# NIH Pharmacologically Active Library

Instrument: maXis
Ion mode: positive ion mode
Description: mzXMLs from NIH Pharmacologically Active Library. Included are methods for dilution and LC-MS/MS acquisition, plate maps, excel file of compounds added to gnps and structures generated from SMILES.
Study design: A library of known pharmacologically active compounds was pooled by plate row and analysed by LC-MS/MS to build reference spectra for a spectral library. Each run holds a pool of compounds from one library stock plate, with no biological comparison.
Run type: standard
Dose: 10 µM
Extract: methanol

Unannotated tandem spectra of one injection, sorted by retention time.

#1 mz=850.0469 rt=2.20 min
101.9637:7 175.9832:7 287.9942:10 319.9348:7 331.0042:7 523.9567:10 524.8865:9 618.8505:6 675.9833:14 676.9875:8 695.9730:10 775.0405:10 807.9960:100 809.0040:14

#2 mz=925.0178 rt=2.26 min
229.9225:2 247.9329:2 248.9219:2 321.9288:3 433.9447:2 453.9500:5 545.9551:2 565.9568:5 677.9733:10 678.9736:3 789.9896:14 790.9866:2 922.0109:100 923.0096:38

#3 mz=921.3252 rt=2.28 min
299.9285:11 321.9307:14 330.9656:8 431.9500:11 433.9408:9 453.9488:16 454.9335:9 545.9586:13 565.9619:39 566.9642:8 677.9771:50 678.9663:14 789.9923:100 790.9913:16

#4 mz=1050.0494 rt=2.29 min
118.8837:19 129.0523:100 181.0434:17 317.7241:23 456.1629:22 503.8658:17 547.6766:17 583.0612:19 627.8790:24 682.2299:23 769.3267:17 809.2360:30 963.0693:20 1029.9728:19

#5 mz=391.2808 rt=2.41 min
123.0449:25 129.0215:20 135.9717:36 136.0739:21 140.1459:36 149.0238:100 202.9820:30 217.0585:31 251.8587:18 253.0794:28 259.1855:38 269.0048:38 307.1524:28 327.1697:20

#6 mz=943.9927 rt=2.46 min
135.0034:20 194.0262:17 341.9453:17 386.9685:23 433.9366:15 451.4991:16 452.5020:15 535.2789:18 676.9484:16 677.9792:14 740.0493:19 851.9490:14 873.7084:16 943.9970:100

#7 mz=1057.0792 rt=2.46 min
136.0740:45 137.0726:18 291.0352:16 393.8343:23 529.8317:14 645.0563:15 651.6749:14 842.1076:14 860.9422:14 943.8464:20 943.9886:100 944.9807:23 945.0160:18 1039.9169:15

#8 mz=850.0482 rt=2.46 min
173.9928:15 245.9400:13 337.9436:16 471.9836:13 517.0591:13 563.9349:16 583.9574:23 656.9722:14 675.9756:23 805.8542:15 807.3295:15 807.7820:16 808.0035:100 808.9825:48

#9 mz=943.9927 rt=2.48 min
135.0035:13 288.0619:14 384.0103:16 413.3534:16 424.4864:16 451.4952:32 467.9195:19 499.0040:15 507.5185:14 545.9506:17 668.4212:14 765.7876:16 911.9824:15 943.9928:100

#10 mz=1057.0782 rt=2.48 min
130.0568:11 136.0736:45 513.4453:8 537.0167:13 547.5087:13 677.9901:13 754.4564:9 876.8004:10 898.0257:9 922.0535:8 943.9994:100 944.5198:10 944.9831:10 945.0276:19

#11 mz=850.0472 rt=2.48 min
297.6906:10 329.9371:9 338.9490:9 339.9475:9 379.9532:10 436.9480:12 449.9741:9 451.9581:10 523.9446:12 675.9836:43 797.6944:10 807.9993:100 808.9963:35 810.0168:13

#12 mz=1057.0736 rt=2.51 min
136.0725:18 137.0776:9 148.9801:10 161.0204:10 303.8345:9 336.1188:9 446.6617:9 494.3820:10 681.6953:9 921.9979:10 943.9824:100 944.9585:12 944.9971:24 945.0545:14

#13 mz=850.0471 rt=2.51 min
161.0356:15 257.9760:14 339.9427:14 469.9711:17 485.0229:14 544.9930:15 563.9656:20 583.9849:17 675.9937:22 676.9846:20 755.7307:14 807.9996:100 809.0120:34 809.9941:33

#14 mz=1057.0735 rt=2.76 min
136.0742:64 137.0833:19 140.0682:19 175.0313:20 200.9201:22 313.7632:20 550.5215:19 652.7777:21 670.7639:20 941.2980:24 943.9913:100 944.9946:27 945.0160:48 995.9451:19

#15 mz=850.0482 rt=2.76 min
134.9964:12 358.9300:14 451.9612:21 471.9671:15 474.7895:13 495.9671:13 503.9641:14 563.9709:26 676.0007:19 807.7252:13 807.9954:100 808.4890:12 808.9976:24 809.9771:17

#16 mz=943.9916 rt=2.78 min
95.0140:23 433.1118:25 441.7868:27 451.4862:25 466.8777:24 467.9922:24 480.4963:32 489.1822:20 507.5000:31 556.6747:27 614.0369:27 789.9774:23 796.9685:19 943.9791:100

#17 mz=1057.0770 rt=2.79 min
135.0033:17 136.0727:68 137.0390:26 157.0097:26 273.7950:17 521.8536:16 626.8719:16 666.3535:26 892.5220:17 905.1542:18 943.9903:100 944.9984:49 1017.8850:24 1040.8536:17

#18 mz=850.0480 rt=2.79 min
132.9943:16 268.0817:15 279.9748:14 410.9851:14 457.0517:14 523.9745:15 540.7863:16 655.9677:17 675.9827:14 693.9977:19 736.6742:16 807.0351:14 807.9993:100 808.9944:14

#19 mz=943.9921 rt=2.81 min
346.1576:30 377.9615:25 453.6797:29 464.1983:23 481.2079:29 498.5014:32 505.7665:24 507.9846:30 566.9733:23 576.7206:21 611.8396:26 676.8448:29 882.9396:24 943.9910:100

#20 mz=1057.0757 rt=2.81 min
114.0979:22 136.0792:56 137.0811:21 205.0089:21 208.7936:24 218.0509:23 504.9791:28 560.7963:27 608.7568:21 868.7092:22 943.9790:67 944.0027:100 945.0048:29 946.0167:29

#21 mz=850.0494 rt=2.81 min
138.9985:14 152.9882:14 153.0104:14 175.9861:16 359.9616:13 431.9424:18 563.9627:29 583.9866:15 646.7357:13 655.9705:16 675.9855:32 784.6389:17 807.9999:100 809.0031:41

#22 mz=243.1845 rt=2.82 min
95.0839:17 102.0919:100 103.0054:14 103.0942:16 105.0700:13 108.0942:15 117.9287:14 123.1169:55 124.9353:8 128.1031:25 150.9811:17 159.0740:11 184.1660:40 192.9493:10

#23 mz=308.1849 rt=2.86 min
132.0870:26 147.0960:19 155.0856:27 170.0941:23 174.1287:44 184.1113:100 185.1184:44 193.1235:18 202.1276:30 203.1325:28 217.1362:18 217.8796:19 231.1135:18 276.1624:31

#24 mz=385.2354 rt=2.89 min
126.0568:62 143.0900:75 147.0646:68 156.1033:91 162.0802:88 225.0419:71 227.1428:70 245.1481:75 254.1349:59 279.9749:100 285.1606:91 296.1985:79 359.2393:79 363.2453:82

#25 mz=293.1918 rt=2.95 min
101.0198:18 101.0574:15 102.0924:93 103.0923:15 113.0925:19 123.1196:52 124.1202:34 145.0500:100 146.0538:25 184.0878:17 193.1409:22 202.1086:62 203.0899:16 216.0892:62

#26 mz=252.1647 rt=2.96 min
102.0924:26 107.0871:31 116.1073:22 120.0572:100 123.1137:12 145.0437:57 145.0496:45 156.9699:20 170.0278:15 184.1688:15 198.9166:18 235.0760:19

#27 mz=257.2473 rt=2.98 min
102.0916:100 104.0971:32 110.0965:37 123.1197:86 140.9625:37 145.0492:72 145.0898:39 154.8476:32 176.9668:32 180.0835:32 189.9477:38 193.1374:37 198.1286:63 202.1047:55

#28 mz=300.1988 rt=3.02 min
99.0449:62 105.0720:25 123.1180:58 124.1202:21 136.0808:20 143.0955:78 144.0606:21 145.0154:18 145.0495:84 156.1033:22 162.0777:22 202.1054:100 216.1201:32 245.1492:35

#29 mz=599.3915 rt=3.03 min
116.1103:28 123.1200:28 159.0643:27 184.0960:27 184.1694:80 209.1186:30 216.1268:100 227.1379:53 245.1489:27 263.1740:28 285.1792:32 298.1932:46 434.7762:29 599.3958:34

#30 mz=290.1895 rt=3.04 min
100.0474:30 102.0909:100 110.0588:27 123.1185:52 143.0923:48 145.0508:45 146.0670:24 161.8269:30 172.0763:31 174.0675:30 185.1802:25 202.1082:81 232.0948:49 261.0965:26

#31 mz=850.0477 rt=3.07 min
133.9901:14 202.1153:12 328.2362:13 355.7509:12 379.8947:12 636.0547:13 675.9736:13 768.4573:13 770.4536:13 807.9995:100 809.0148:35 809.1061:17 809.9782:13 810.0179:21

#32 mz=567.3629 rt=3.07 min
117.9589:21 124.1180:21 128.1075:22 135.1190:21 145.0498:45 175.8670:21 188.9696:23 202.1058:100 245.1555:22 405.1555:22 482.1426:22 485.2829:86 486.2787:21 567.3601:45

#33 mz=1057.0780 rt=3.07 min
132.1099:26 136.0765:69 137.0740:33 154.0856:32 253.1871:31 483.9273:27 517.1722:29 669.0280:30 675.9700:29 745.8322:25 886.8945:25 943.3389:25 943.9885:100 1012.9195:34

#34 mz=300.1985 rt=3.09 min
99.0109:17 99.0448:100 102.0914:60 115.0446:25 123.1194:49 128.1165:20 138.9985:17 145.0506:49 146.9946:18 156.0635:23 159.0682:33 202.1081:75 228.1127:23 242.1437:18

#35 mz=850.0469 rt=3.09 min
202.1060:22 249.9105:13 285.1694:16 328.9650:20 411.9321:14 542.9640:13 543.9822:14 544.9972:14 655.9632:13 657.5513:13 675.9874:14 768.4824:15 807.9956:100 808.1044:14

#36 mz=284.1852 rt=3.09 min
99.0467:77 107.0912:57 123.1134:48 126.0613:46 143.0924:64 144.0726:46 145.0505:100 166.1546:52 184.1201:46 197.0989:48 202.1037:74 202.1804:55 218.8981:53 226.1151:48

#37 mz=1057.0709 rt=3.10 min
136.0737:16 172.0293:18 207.1145:20 262.1128:20 436.9601:17 549.0330:17 633.0465:17 710.8457:18 870.8985:15 943.9579:100 944.0014:37 944.9736:18 1022.8952:16 1039.9360:15

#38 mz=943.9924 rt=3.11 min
344.8849:25 371.1667:34 385.1771:34 395.4752:34 443.4913:27 495.6970:25 498.4970:39 528.9983:23 536.0529:23 555.0562:37 690.2334:39 714.8473:27 754.7731:32 943.9886:100

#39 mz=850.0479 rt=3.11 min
123.1178:20 202.1043:15 284.1909:16 285.1830:25 329.9839:15 367.2736:16 485.2892:14 675.3182:17 675.9822:22 695.9880:15 768.4535:23 769.4782:19 808.0060:100 809.0031:29

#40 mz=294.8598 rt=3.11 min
95.0897:32 99.0427:26 115.0386:49 126.0571:28 143.0910:32 145.0501:43 149.9460:24 156.1083:50 159.0635:58 160.0728:30 176.0994:24 202.1084:100 216.1233:51 245.1381:24

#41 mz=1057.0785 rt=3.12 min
120.9937:27 134.9733:20 136.0742:53 202.0899:28 209.1158:23 266.0652:31 408.1658:24 511.8452:26 536.9242:21 643.7023:28 746.6152:22 943.9755:100 944.9675:22 945.0323:21

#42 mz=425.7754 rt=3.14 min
111.0298:34 123.1160:100 144.9651:26 145.0500:40 184.1321:45 202.1076:79 203.1126:29 205.1087:25 227.1420:22 284.6842:31 285.1884:51 311.1880:30 324.2125:45 326.7136:24

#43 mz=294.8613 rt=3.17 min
99.0421:35 102.0913:100 105.0659:26 115.0396:43 120.0585:28 123.1194:81 128.1020:26 143.0936:25 145.0478:65 159.0615:35 202.1054:75 217.1319:24 227.1468:26 228.1259:42

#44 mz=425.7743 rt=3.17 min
123.1112:27 138.9657:76 162.0752:34 184.0931:29 197.1493:31 202.1112:100 228.1218:49 241.1480:27 246.1597:36 265.1765:42 285.1835:30 331.2124:36 336.9218:29 367.2545:50

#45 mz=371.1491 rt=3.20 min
112.1131:100 117.8638:23 126.9724:25 158.9769:43 160.9732:24 189.0681:23 218.0165:35 219.0159:23 220.0221:28 221.9997:28 267.0953:30 298.0742:66 300.0715:91 359.2468:27

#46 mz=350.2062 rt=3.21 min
99.0478:20 101.0220:21 102.0928:28 115.0388:26 123.1165:25 143.0938:30 145.0501:54 156.1057:18 183.1033:19 184.1308:18 202.1074:100 216.1229:23 242.1391:21 324.2126:20

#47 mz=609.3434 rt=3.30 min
172.1129:42 188.0623:53 257.8799:45 265.8899:46 270.9768:34 343.2089:43 355.0718:78 360.0055:54 395.8394:40 424.4778:46 427.1556:39 453.2729:47 467.4759:41 609.3393:100

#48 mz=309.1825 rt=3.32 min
99.0461:56 102.0879:18 115.0393:31 120.0584:100 121.1010:17 122.0547:17 123.1154:40 143.0924:16 145.0500:49 146.0743:17 153.0867:20 159.0654:19 202.1116:24 263.0901:17

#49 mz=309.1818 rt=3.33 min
98.9515:14 99.0418:14 102.0944:14 109.9377:14 111.1178:14 115.0381:28 120.0581:100 122.0530:57 123.1167:20 145.0514:46 194.9337:14 202.1033:53 216.1234:21 217.1289:22

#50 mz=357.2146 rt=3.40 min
99.0458:23 99.0942:18 105.0680:20 118.8860:22 123.1188:35 143.0944:71 156.0959:19 159.0661:38 160.0678:30 184.1286:19 202.1083:100 215.1190:21 216.1249:39 242.1390:34

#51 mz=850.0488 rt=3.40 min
158.9686:10 173.1512:18 175.9912:9 285.1776:10 409.1758:9 497.2715:9 513.9459:11 535.1549:9 675.9897:21 695.9540:10 696.0027:12 807.9972:100 808.9946:22 811.0156:10

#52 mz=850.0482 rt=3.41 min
135.0023:11 260.9283:11 315.9457:13 320.9857:11 339.8984:12 340.9229:10 435.8085:10 523.9620:14 571.8698:12 675.9821:24 693.9636:11 807.9972:100 808.0891:17 809.0034:22

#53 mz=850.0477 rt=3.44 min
155.9813:16 175.9910:18 246.9178:16 315.9597:15 321.9311:17 359.0166:17 523.9653:24 543.9468:15 583.9764:17 675.9885:39 694.0081:18 788.9874:15 808.0021:100 809.0144:39

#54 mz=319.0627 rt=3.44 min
100.0414:20 140.0234:24 152.0344:28 165.0711:30 166.0596:18 166.0888:25 167.0717:23 168.1384:34 192.0829:89 193.0895:100 194.0922:34 202.0756:25 274.0078:41 278.0167:23

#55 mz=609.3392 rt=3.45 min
160.0569:33 169.0455:29 209.1358:50 234.9750:39 262.1320:32 351.1222:29 383.0198:39 383.2029:29 383.8928:41 427.2088:32 442.4898:32 553.0273:34 607.2889:46 609.3309:100

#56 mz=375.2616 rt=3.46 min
98.0984:32 112.1155:15 115.0778:18 116.0709:36 116.1059:94 123.1204:14 140.1389:15 145.0498:17 157.1430:16 158.1188:100 202.1084:21 261.8878:66 263.8842:38 302.0755:17

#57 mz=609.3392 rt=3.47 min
255.2052:20 301.1549:26 312.2701:20 337.0130:20 341.2426:23 354.2583:22 368.4529:21 371.8763:26 382.7901:21 419.2126:22 471.1751:20 569.0507:23 598.7703:20 609.3389:100

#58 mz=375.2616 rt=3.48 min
98.0951:26 113.0582:28 116.0705:94 116.1080:86 127.0752:16 158.1172:100 159.1041:16 182.1566:15 186.1461:20 210.0349:15 296.2054:15 300.2211:21 302.0745:21 322.9785:16

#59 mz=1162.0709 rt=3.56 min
132.9874:24 216.1241:15 238.1188:24 239.0903:28 239.1242:16 240.0977:25 241.0684:100 242.0477:19 295.8423:16 610.4027:16 827.1347:19 865.0932:16 944.0095:25 982.6426:16

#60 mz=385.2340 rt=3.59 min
102.0943:81 111.0654:89 162.9479:74 215.7907:81 227.1457:82 228.1126:77 241.0609:91 243.1295:77 254.0812:77 254.9001:81 271.9703:98 279.2293:75 285.1806:82 324.2351:100

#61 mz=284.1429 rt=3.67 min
115.0542:23 121.0644:14 123.0441:31 135.0804:32 136.0864:23 139.0218:18 149.0604:29 157.0134:13 163.0757:84 164.0833:100 165.0886:13 169.0663:13 197.0633:80 198.0653:20

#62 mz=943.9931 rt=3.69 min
187.0291:20 242.0661:19 398.9615:19 415.7233:18 451.9937:26 496.7827:20 592.9836:18 613.1247:21 668.1269:23 709.8639:28 718.6724:18 754.1382:24 896.9094:24 943.9871:100

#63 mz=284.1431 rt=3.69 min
120.0562:16 123.0391:17 124.0477:16 126.0188:17 131.9428:19 135.0784:26 136.0506:18 145.0728:16 163.0740:100 164.0818:66 165.0838:32 195.0393:18 197.0639:37 197.1351:17

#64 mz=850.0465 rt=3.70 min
102.0702:21 183.9364:22 186.2271:19 236.9592:21 319.9395:22 451.9683:19 486.0265:19 544.9782:30 564.9791:19 675.9894:24 695.9883:19 763.9975:19 808.0037:100 809.0006:71

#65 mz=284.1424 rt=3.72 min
95.0884:14 118.0756:12 127.0195:19 127.0554:12 135.0800:37 136.0845:12 149.0589:40 163.0750:100 164.0318:11 164.0833:91 169.0659:19 179.0450:20 197.0632:86 207.0572:13

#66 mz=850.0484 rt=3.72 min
146.9873:14 202.1067:15 268.0035:14 287.9940:14 319.9345:13 348.9885:14 523.9618:14 583.9506:17 676.0092:26 676.9855:19 788.0374:17 808.0004:100 808.9924:31 810.0109:15

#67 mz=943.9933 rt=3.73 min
132.9873:23 193.0348:21 301.1512:27 389.9058:19 395.4843:28 407.0442:21 424.4692:24 426.6576:23 499.4923:19 549.8769:22 657.7650:19 717.7388:19 816.6979:18 943.9872:100

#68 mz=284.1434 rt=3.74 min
107.0499:12 109.0691:13 115.0522:15 121.0651:20 123.0438:26 135.0425:13 135.0816:14 145.0416:12 146.0669:15 149.0612:26 163.0748:79 164.0844:100 197.0654:83 284.1407:13

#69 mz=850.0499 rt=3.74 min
244.9264:15 262.1319:14 301.9531:16 320.9176:14 480.9935:14 523.9468:22 563.9828:14 570.2189:15 643.1563:14 675.9772:31 805.7573:15 808.0025:100 808.9943:20 810.0763:17

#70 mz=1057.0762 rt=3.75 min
114.1042:33 135.0044:31 337.0858:41 372.9245:40 518.9520:45 672.9713:51 683.8524:48 727.0413:36 761.6116:31 847.4171:32 871.3382:41 943.9678:67 944.0003:100 944.3285:36

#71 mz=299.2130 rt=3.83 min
154.1325:30 160.8359:23 169.0869:26 184.1095:56 185.1168:62 186.1293:26 196.1092:44 198.1270:84 212.1442:69 221.1239:26 226.1270:26 228.1216:36 229.1237:26 299.2128:100

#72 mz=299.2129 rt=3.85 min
134.8622:30 179.0857:32 184.1136:67 185.1188:55 186.1254:51 196.9507:41 198.1245:56 202.1180:34 212.1388:35 224.1452:35 227.1064:31 254.1894:45 255.2054:31 299.2153:100

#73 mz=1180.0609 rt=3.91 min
161.0201:12 259.0573:100 260.0546:13 295.0894:10 411.1745:10 416.8318:12 435.1975:10 440.9503:10 687.6623:11 739.1013:10 750.0415:10 759.8550:10 800.7088:16 943.9986:23

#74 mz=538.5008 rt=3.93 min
95.0197:67 100.9992:90 107.9827:62 184.1335:87 216.2674:92 255.0048:72 264.0107:82 270.0011:68 294.9151:82 297.1718:88 340.9521:82 344.1458:80 404.4584:100 454.8629:65

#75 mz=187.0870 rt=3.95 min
111.9965:19 117.0527:17 128.0491:100 128.9785:17 129.0525:20 140.0422:17 140.9647:21 146.0571:44 146.0790:22 146.9680:22 152.0418:18 158.0463:16 170.0873:21 187.0891:19

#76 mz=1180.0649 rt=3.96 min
134.9995:37 226.1090:28 259.0555:100 260.0618:46 466.2198:33 546.0381:31 678.2431:28 703.9056:28 725.2556:31 802.8394:28 898.0005:29 943.9893:61 944.0842:27 944.9956:59

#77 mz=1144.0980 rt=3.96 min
192.0820:14 223.0917:100 223.1380:12 224.0959:20 225.1199:13 306.1072:10 421.2321:10 441.2849:10 506.1646:10 590.8338:13 603.3177:10 693.2585:10 758.9722:10 943.9863:16

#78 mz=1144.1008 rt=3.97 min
135.0079:10 223.0945:100 224.0982:33 301.1996:9 305.2511:10 349.2301:12 406.8957:13 611.9276:13 729.9368:9 794.1276:12 910.0645:15 943.9852:27 944.0595:12 1067.5023:14

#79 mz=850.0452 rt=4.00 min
209.9626:20 216.1357:18 299.9195:20 370.8788:18 411.9417:20 455.3086:20 475.9131:18 500.8192:19 523.9332:25 563.8682:18 675.9881:20 707.9349:20 807.9935:100 808.9863:45

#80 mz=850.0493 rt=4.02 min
173.9978:18 175.9899:20 204.0693:19 248.9075:19 292.9836:18 347.9962:18 349.8513:20 451.9477:20 451.9807:18 452.9332:20 571.1458:18 675.9792:22 808.0010:100 809.0117:69

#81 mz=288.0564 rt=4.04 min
99.9916:23 120.0420:35 125.0157:21 149.0211:28 149.1548:21 152.0128:100 157.0652:23 168.9342:24 178.9818:24 184.1172:22 208.0812:27 244.0612:24 245.1570:23 275.0478:22

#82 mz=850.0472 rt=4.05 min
253.1523:11 317.9357:10 330.7214:14 340.9263:12 341.2314:10 383.9472:11 408.8853:10 468.6939:10 554.9524:10 563.9465:10 565.9921:13 694.9833:11 808.0052:100 809.0018:18

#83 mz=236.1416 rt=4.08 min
116.9343:32 119.0878:16 120.9520:24 124.1112:30 128.9649:35 136.0530:100 138.0544:30 142.1246:55 152.0320:26 163.0241:26 192.9519:22 203.0670:27

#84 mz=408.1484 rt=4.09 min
159.0989:44 184.1137:60 233.0765:50 234.0802:44 236.0777:49 246.1178:45 247.1430:46 258.0779:54 272.0955:100 273.1043:76 300.1230:48 315.1458:61 341.2388:68 408.1474:80

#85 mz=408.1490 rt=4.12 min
149.8508:19 158.0813:19 159.0939:20 184.0965:18 184.1139:21 195.8713:19 226.1425:22 272.0950:21 280.1795:40 314.1425:23 315.1470:100 315.2773:21 317.1498:21 408.1484:24

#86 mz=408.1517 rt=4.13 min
184.1101:20 211.1256:13 224.1223:15 226.1405:16 234.0759:14 273.0907:12 280.1822:83 281.1813:16 286.1092:14 314.1382:43 315.1520:100 316.1537:14 317.1465:36 408.1495:48

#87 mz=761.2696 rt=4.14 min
110.0713:18 275.1305:17 312.7099:21 391.0583:21 391.1296:100 393.1286:39 394.1210:18 394.1659:16 408.9138:20 412.1156:18 471.2183:20 481.9458:17 521.1946:17 629.1214:17

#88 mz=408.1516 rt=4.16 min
184.1108:40 198.1142:43 225.1401:30 226.1475:100 272.0956:69 273.0974:30 274.0876:31 280.1796:35 286.1128:51 314.1422:51 315.1487:99 316.1478:43 317.1420:35 408.1515:56

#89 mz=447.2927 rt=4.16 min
123.1177:17 149.0236:17 162.9758:14 168.8902:16 231.0770:13 254.0934:17 265.0433:18 272.1606:20 297.1615:17 300.3160:14 370.9478:17 384.0955:13 391.1211:12 447.2960:100

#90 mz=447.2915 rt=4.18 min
117.1087:18 145.0488:13 149.0199:15 165.1350:14 171.1246:17 179.0325:16 213.9847:13 229.0936:12 235.0727:17 265.0337:12 287.0153:12 311.1953:12 341.2536:17 447.2944:100

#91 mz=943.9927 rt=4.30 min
345.9611:66 352.9819:88 390.1968:76 487.2515:66 543.0425:74 561.2626:74 563.2636:62 573.9990:72 626.9815:84 674.8885:100 683.8683:78 730.9268:70 731.8419:74 774.1867:84
